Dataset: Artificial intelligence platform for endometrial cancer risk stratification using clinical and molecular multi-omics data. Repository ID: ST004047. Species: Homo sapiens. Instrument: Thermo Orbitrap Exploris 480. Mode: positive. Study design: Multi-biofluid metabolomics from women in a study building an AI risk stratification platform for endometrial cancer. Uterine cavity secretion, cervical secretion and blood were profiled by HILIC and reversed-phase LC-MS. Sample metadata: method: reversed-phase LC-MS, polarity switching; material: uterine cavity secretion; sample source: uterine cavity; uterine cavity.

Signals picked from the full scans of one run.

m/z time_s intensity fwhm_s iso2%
537.411 507 9.4e6 3 -
504.309 507 1.1e7 3 -
301.274 507 8.1e6 9 -
600.924 508 1.2e7 3 -
790.588 508 1.1e7 4 -
746.525 508 5.8e6 4 -
482.404 508 3.5e6 5 -
221.139 509 4.2e6 17 -
552.447 509 4.2e6 3 -
313.274 509 7.5e6 3 -
493.384 509 7.2e6 3 -
751.517 509 4.0e6 3 -
658.474 510 7.4e6 4 -
71.085 510 3.5e6 8 -
534.296 510 3.1e6 3 -
478.329 511 1.1e7 5 -
110.186 511 5.4e6 3 -
598.451 511 4.9e6 3 -
1073.717 511 9.3e6 3 -
784.490 511 5.8e6 5 -
459.248 511 3.9e6 5 -
436.774 511 3.3e6 3 -
235.238 511 3.0e6 19 -
106.092 511 2.9e6 3 -
494.441 511 2.6e6 3 -
546.377 512 1.1e7 3 -
614.447 512 1.1e7 3 -
545.875 512 9.8e6 3 -
280.250 512 7.7e6 3 -
572.371 513 5.7e6 4 -
414.761 513 5.0e6 3 -
485.356 513 3.0e6 3 -
828.515 513 2.8e6 5 -
177.112 513 1.4e7 13 -
113.860 513 5.6e6 3 -
523.862 514 1.2e7 4 -
570.422 514 1.1e7 3 -
1065.761 514 8.5e6 3 -
554.425 514 5.1e6 3 -
84.081 514 3.9e6 19 -
679.410 514 3.8e6 8 -
463.342 514 3.7e6 8 -
263.270 514 3.4e6 17 -
113.971 514 2.7e6 3 -
1001.639 515 9.6e6 3 -
697.440 515 5.7e6 6 -
636.387 515 4.0e6 9 -
544.337 515 1.2e7 5 -
108.968 515 1.2e7 4 -
526.394 515 1.0e7 4 -
482.345 515 8.9e6 3 -
109.080 515 6.9e6 3 -
504.345 515 5.0e6 3 -
963.681 515 4.6e6 3 -
392.749 515 4.4e6 3 -
282.279 515 3.5e6 4 -
485.264 515 2.4e6 5 -
907.578 516 9.1e6 3 -
740.463 516 8.8e6 7 -
436.282 516 6.9e6 4 -
384.236 516 3.6e6 3 -
104.188 517 1.2e7 3 -
257.248 517 1.0e7 13 -
919.657 517 9.9e6 5 -
362.222 517 9.0e6 3 -
352.307 517 8.8e6 3 -
957.612 517 8.3e6 3 -
370.736 517 5.3e6 3 -
377.337 517 4.0e6 3 -
104.299 517 3.7e6 3 -
597.458 517 3.3e6 3 -
696.437 517 1.2e7 8 -
460.332 517 1.1e7 3 -
530.324 517 9.6e6 4 -
482.368 517 7.7e6 5 -
357.240 517 6.0e6 3 -
545.340 517 3.7e6 5 -
869.636 517 3.2e6 4 -
476.274 518 4.7e6 6 -
85.101 518 3.2e6 6 -
438.319 519 1.4e7 3 -
591.358 519 7.9e6 8 -
348.722 519 7.3e6 3 -
99.408 519 6.5e6 3 -
635.384 519 6.4e6 8 -
449.309 519 6.0e6 5 -
438.341 519 4.0e6 3 -
142.159 519 3.5e6 15 -
564.358 519 1.2e7 5 -
547.332 519 9.8e6 7 -
503.307 519 9.7e6 5 -
459.280 519 8.1e6 5 -
553.431 519 5.1e6 3 -
655.501 519 2.4e6 5 -
502.290 520 1.3e7 4 -
959.610 520 1.1e7 3 -
94.516 520 9.9e6 3 -
520.333 520 7.9e6 7 -
427.296 520 6.5e6 2 -
308.295 520 4.1e6 3 -
